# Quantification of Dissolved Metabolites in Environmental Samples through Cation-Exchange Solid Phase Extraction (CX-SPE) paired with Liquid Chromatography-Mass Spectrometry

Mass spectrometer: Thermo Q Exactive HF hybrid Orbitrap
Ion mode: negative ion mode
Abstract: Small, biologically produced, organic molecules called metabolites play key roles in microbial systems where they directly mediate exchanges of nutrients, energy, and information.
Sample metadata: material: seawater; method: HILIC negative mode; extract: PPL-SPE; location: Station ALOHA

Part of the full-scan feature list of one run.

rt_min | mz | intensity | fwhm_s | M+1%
4.71 | 126.877 | 4.5e4 | 12 | -
4.71 | 255.100 | 4.5e4 | 13 | -
4.71 | 204.072 | 3.8e4 | 7 | -
4.71 | 131.044 | 3.8e4 | 13 | -
4.71 | 158.035 | 3.7e4 | 10 | -
4.73 | 473.284 | 7.8e4 | 119 | -
4.74 | 61.001 | 2.8e5 | 6 | -
4.74 | 318.738 | 2.6e5 | 11 | -
4.74 | 122.035 | 2.4e5 | 17 | -
4.74 | 258.922 | 6.4e4 | 34 | -
4.74 | 217.836 | 5.8e4 | 17 | -
4.74 | 151.039 | 4.2e4 | 48 | -
4.76 | 61.036 | 6.0e4 | 38 | -
4.76 | 141.066 | 4.4e4 | 14 | -
4.76 | 137.071 | 4.3e4 | 16 | -
4.76 | 260.130 | 3.8e4 | 8 | -
4.78 | 300.871 | 1.9e5 | 13 | -
4.78 | 380.715 | 1.0e5 | 8 | -
4.78 | 378.848 | 9.4e4 | 14 | -
4.78 | 215.838 | 9.0e4 | 18 | -
4.78 | 349.875 | 8.5e4 | 11 | -
4.78 | 200.173 | 6.0e4 | 66 | -
4.78 | 61.010 | 4.8e4 | 76 | -
4.78 | 211.098 | 3.9e4 | 13 | -
4.78 | 111.008 | 3.9e4 | 63 | -
4.78 | 648.253 | 3.7e4 | 12 | -
4.79 | 443.644 | 1.4e5 | 9 | -
4.79 | 381.204 | 1.1e5 | 258 | -
4.79 | 445.643 | 7.2e4 | 7 | -
4.79 | 211.883 | 6.0e4 | 14 | -
4.79 | 312.871 | 4.4e4 | 8 | -
4.79 | 285.271 | 3.9e4 | 21 | -
4.79 | 227.452 | 3.7e4 | 9 | -
4.81 | 139.032 | 4.6e4 | 27 | -
4.82 | 167.053 | 1.1e5 | 20 | -
4.82 | 76.987 | 7.4e4 | 33 | -
4.82 | 63.991 | 7.2e4 | 11 | -
4.87 | 146.965 | 1.5e5 | 10 | -
4.87 | 224.804 | 1.1e5 | 27 | -
4.87 | 61.027 | 6.6e4 | 25 | -
